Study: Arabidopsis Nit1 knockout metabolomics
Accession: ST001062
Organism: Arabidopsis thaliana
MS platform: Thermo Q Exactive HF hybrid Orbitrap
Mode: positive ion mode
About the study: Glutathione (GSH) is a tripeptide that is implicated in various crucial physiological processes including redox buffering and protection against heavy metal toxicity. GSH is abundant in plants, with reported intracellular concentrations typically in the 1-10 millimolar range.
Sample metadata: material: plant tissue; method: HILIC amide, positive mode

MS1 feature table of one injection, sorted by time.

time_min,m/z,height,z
12.61,163.1330,2.4e6,-
12.62,118.0864,2.9e6,-
12.62,118.0653,1.8e6,-
12.63,84.0445,2.4e6,-
12.63,61.0399,2.2e6,-
12.63,116.0708,1.3e6,1
12.64,74.0602,1.3e6,-
12.64,146.0813,1.2e6,-
12.65,118.0864,2.4e6,-
12.69,147.0765,3.5e6,-
12.69,61.0399,2.1e6,-
12.69,263.0878,1.3e6,-
12.69,102.0551,1.4e6,-
12.71,84.0445,2.1e6,-
12.75,118.0864,2.2e6,-
12.75,61.0400,1.9e6,-
12.78,147.0765,3.4e6,1
12.78,118.0864,2.3e6,-
12.82,88.0758,5.4e6,-
12.82,146.1653,5.1e6,-
12.82,74.0602,1.4e6,-
12.82,102.0551,1.3e6,1
12.82,74.0965,1.3e6,-
12.82,118.0864,2.4e6,-
12.83,147.0765,4.1e6,-
12.83,130.0501,3.7e6,-
12.84,84.0446,1.8e6,-
12.86,146.0812,1.2e6,-
12.88,74.0965,1.4e6,-
12.89,84.0445,2.3e6,-
12.90,74.0602,1.1e6,-
12.92,116.0708,1.4e6,-
12.96,141.0005,1.9e6,-
12.97,84.0445,2.3e6,-
12.97,61.0399,2.2e6,-
12.98,118.0864,2.3e6,-
13.03,118.0653,1.9e6,-
13.06,88.0758,5.0e6,-
13.06,84.0445,2.4e6,-
13.06,61.0399,2.3e6,-
13.06,74.0966,1.4e6,-
13.06,102.0551,1.2e6,-
13.06,74.0602,1.2e6,1
13.06,116.0708,1.2e6,-
13.09,74.0602,1.1e6,-
13.14,88.0758,4.6e6,-
13.14,118.0864,2.0e6,-
13.16,100.0758,8.1e6,1
13.20,84.0446,2.1e6,-
13.20,61.0400,1.6e6,-
13.20,88.0758,4.9e6,-
13.20,146.1653,2.8e6,-
13.20,118.0864,2.0e6,-
13.20,116.0708,1.3e6,1
13.20,102.0551,1.1e6,-
13.21,61.0400,2.0e6,-
13.23,116.0708,1.2e6,1
13.24,118.0864,1.9e6,-
13.26,84.0445,2.1e6,-
13.28,84.0446,1.8e6,-
13.30,147.0765,2.4e6,-
13.30,84.0445,2.1e6,-
13.33,84.0446,1.7e6,-
13.33,74.0965,1.2e6,-
13.35,61.0399,2.0e6,-
13.39,88.0758,4.4e6,-
13.39,147.0765,2.1e6,-
13.40,130.0501,2.5e6,-
13.41,118.0654,1.8e6,-
13.44,61.0399,1.9e6,-
13.44,74.0965,1.3e6,-
13.44,88.0758,4.6e6,-
13.44,146.1653,1.9e6,-
13.47,116.0708,1.2e6,-
13.50,61.0399,1.6e6,-
13.52,88.0758,4.2e6,-
13.52,118.0653,1.8e6,-
13.52,74.0966,1.2e6,-
13.53,61.0400,2.0e6,-
13.55,146.1653,1.3e6,-
13.58,118.0653,1.9e6,-
13.61,61.0400,2.2e6,-
13.61,84.0446,2.1e6,-
13.64,88.0758,4.2e6,-
13.65,141.0006,1.8e6,1
13.66,100.0758,8.3e6,-
13.68,61.0399,1.8e6,-
13.68,74.0965,1.2e6,-
13.69,118.0654,1.6e6,-
13.74,130.0500,2.0e6,-
13.76,84.0445,2.0e6,-
13.76,61.0400,1.8e6,-
13.76,88.0758,3.9e6,-
13.76,74.0965,1.2e6,-
13.78,118.0653,1.9e6,1
13.78,61.0399,1.6e6,-
13.79,163.1330,2.2e6,-
13.79,118.0653,1.8e6,1
13.83,88.0758,4.1e6,-
13.83,84.0446,1.9e6,-
13.83,147.0765,1.2e6,-
13.85,74.0966,1.4e6,-
13.88,74.0966,1.3e6,-
13.90,116.0708,1.1e6,-
13.91,74.0966,1.5e6,-
13.93,118.0653,1.9e6,-
13.94,84.0445,1.7e6,-
13.94,74.0965,1.6e6,-
13.96,84.0446,1.4e6,-
13.98,61.0400,1.7e6,-
13.98,84.0445,1.7e6,-
14.00,74.0966,1.3e6,-
14.01,118.0654,1.8e6,-
14.02,88.0758,3.9e6,-
14.04,100.0758,8.5e6,-
14.05,118.0654,1.8e6,-
14.06,88.0758,3.9e6,-
14.06,61.0399,1.5e6,-
14.08,61.0400,1.6e6,-
14.08,84.0445,1.4e6,-
14.09,118.0654,1.8e6,-
14.12,146.0636,7.3e6,-
14.13,118.0654,2.0e6,-
14.17,118.0653,2.2e6,-
14.18,61.0400,1.4e6,-
14.19,130.0500,1.8e6,-
14.19,88.0758,3.9e6,-
14.22,146.0636,8.4e6,-
14.22,61.0399,1.5e6,-
14.22,84.0445,1.4e6,-
14.22,74.0966,1.5e6,-
14.30,61.0400,1.4e6,-
14.30,84.0445,1.2e6,-
14.31,100.0759,9.0e6,-
14.31,88.0758,4.2e6,-
14.34,74.0965,1.7e6,-
14.36,92.0370,1.2e6,1
14.37,74.0966,1.8e6,-
14.37,130.0500,1.5e6,-
14.40,118.0652,1.8e6,-
14.40,74.0965,1.7e6,-
14.40,61.0399,1.2e6,-
14.45,88.0758,4.1e6,-
14.47,74.0966,1.6e6,-
14.52,61.0399,1.1e6,-
14.54,141.0005,1.6e6,1
14.55,130.0500,1.4e6,-
14.57,92.0370,1.4e6,-
14.58,88.0758,4.0e6,-
14.59,74.0966,1.1e6,-
14.62,88.0758,4.0e6,-
14.62,118.0653,1.8e6,-
14.65,74.0965,1.2e6,-
14.70,88.0758,4.0e6,-
14.73,118.0653,1.9e6,-
14.74,88.0758,3.8e6,-
14.74,61.0399,1.2e6,-
14.81,92.0371,1.2e6,-
14.82,61.0400,1.1e6,-
14.84,118.0653,1.8e6,-
14.89,146.0636,7.0e6,-
14.90,118.0653,1.7e6,-
14.91,118.0653,1.6e6,-
14.95,88.0759,3.8e6,-
